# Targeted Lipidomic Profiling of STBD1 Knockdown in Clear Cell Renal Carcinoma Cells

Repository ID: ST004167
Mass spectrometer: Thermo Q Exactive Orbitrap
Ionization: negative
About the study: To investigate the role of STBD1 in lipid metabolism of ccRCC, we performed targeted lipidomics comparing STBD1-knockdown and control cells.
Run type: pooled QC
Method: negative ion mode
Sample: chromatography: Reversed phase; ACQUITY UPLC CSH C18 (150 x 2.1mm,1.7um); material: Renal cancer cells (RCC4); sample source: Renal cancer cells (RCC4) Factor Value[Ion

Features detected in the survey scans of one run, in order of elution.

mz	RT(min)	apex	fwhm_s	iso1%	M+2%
592.4018	3.93	3.6e4	8	-	-
462.8792	3.93	3.6e4	13	-	-
372.9019	3.93	3.5e4	11	-	-
530.8669	3.93	3.5e4	22	-	-
476.0859	3.93	3.2e4	11	-	-
384.8848	3.93	3.2e4	11	-	-
536.8847	3.93	3.2e4	13	-	-
468.8970	3.93	2.9e4	21	-	-
501.8619	3.93	2.9e4	21	-	-
375.8783	3.93	2.8e4	16	-	-
452.8727	3.93	2.7e4	24	-	-
427.8591	3.93	2.7e4	11	-	-
456.8621	3.93	2.6e4	10	-	-
308.9165	3.93	2.6e4	11	-	-
510.1542	3.93	2.5e4	6	-	-
339.2331	3.93	2.5e4	14	-	-
498.9155	3.93	2.3e4	13	-	-
283.1706	3.93	2.3e4	18	-	-
524.8498	3.93	2.2e4	13	-	-
377.2733	3.93	2.2e4	13	-	-
460.8573	3.93	2.2e4	14	-	-
666.8418	3.93	2.1e4	21	-	-
569.8489	3.93	2.1e4	14	-	-
320.8868	3.93	2.1e4	12	-	-
258.9161	3.93	2.0e4	6	-	-
285.9088	3.93	1.9e4	11	-	-
332.9224	3.93	1.8e4	10	-	-
269.1553	3.93	1.8e4	28	-	-
498.8485	3.93	1.7e4	26	-	-
566.9026	3.93	1.7e4	33	-	-
522.8372	3.93	1.6e4	25	-	-
660.8252	3.93	1.6e4	14	-	-
318.8749	3.93	1.6e4	14	-	-
241.9463	3.93	1.6e4	27	-	-
411.8814	3.93	1.6e4	13	-	-
216.7800	3.93	1.5e4	13	-	-
444.8916	3.93	1.5e4	22	-	-
590.8249	3.93	1.5e4	27	-	-
275.8798	3.93	1.5e4	22	-	-
416.0753	3.93	1.5e4	13	-	-
469.9135	3.93	1.5e4	33	-	-
445.8321	3.93	1.5e4	18	-	-
255.2331	3.96	1.6e5	10	-	-
231.9315	3.96	7.9e4	11	-	-
254.9265	3.96	6.7e4	25	-	-
239.9492	3.96	4.1e4	10	-	-
526.8495	3.96	3.9e4	13	-	-
248.9096	3.96	3.8e4	11	-	-
458.8623	3.96	3.3e4	13	-	-
316.8971	3.96	3.1e4	22	-	-
600.8540	3.96	3.0e4	28	-	-
495.8469	3.96	2.7e4	13	-	-
421.2270	3.96	2.5e4	11	-	-
382.1669	3.96	2.5e4	11	-	-
227.8941	3.96	2.1e4	10	-	-
506.8617	3.96	2.0e4	13	-	-
414.1191	3.96	1.9e4	10	-	-
400.9094	3.96	1.7e4	22	-	-
207.1386	3.96	1.6e4	24	-	-
231.8709	3.96	1.5e4	14	-	-
398.2130	3.99	3.9e4	11	-	-
512.8793	3.99	2.0e4	22	-	-
300.9025	3.99	1.8e4	25	-	-
620.4118	4.01	2.2e4	6	-	-
373.2234	4.01	1.5e4	6	-	-
402.1450	4.07	2.1e4	9	-	-
212.9106	4.07	2.0e4	18	-	-
426.1721	4.09	1.8e5	10	28	-
410.1769	4.09	1.5e5	11	26	-
675.4054	4.09	4.8e4	11	37	-
400.1475	4.09	4.8e4	6	-	-
379.1795	4.09	3.9e4	11	-	-
662.4224	4.09	3.3e4	8	-	-
646.4278	4.09	2.6e4	6	-	-
484.1631	4.09	2.4e4	13	-	-
514.2244	4.09	2.4e4	11	-	-
355.0895	4.09	1.6e4	13	-	-
440.2239	4.12	8.8e4	11	37	-
905.5613	4.12	4.4e4	8	55	-
397.1689	4.12	3.6e4	9	-	-
483.2232	4.12	3.3e4	11	-	-
424.2293	4.12	2.8e4	9	-	-
458.8897	4.12	2.7e4	24	-	-
349.2363	4.12	2.4e4	6	-	-
477.3144	4.12	2.3e4	9	-	-
454.3227	4.12	1.9e4	8	-	-
254.9169	4.12	1.6e4	11	-	-
791.5837	4.15	1.7e5	9	49	16
808.5738	4.15	1.6e5	8	39	14
722.5994	4.15	1.6e5	8	-	-
455.3188	4.15	7.4e4	9	-	-
1470.1821	4.15	5.7e4	6	70	-
281.2488	4.15	5.6e4	9	-	-
807.5773	4.15	4.6e4	6	-	-
790.5867	4.15	4.1e4	6	-	-
519.1869	4.15	3.4e4	8	-	-
781.5555	4.15	3.2e4	6	63	-
535.1815	4.15	2.9e4	8	-	-
706.1862	4.15	2.9e4	9	-	-
581.3699	4.15	2.5e4	11	50	-
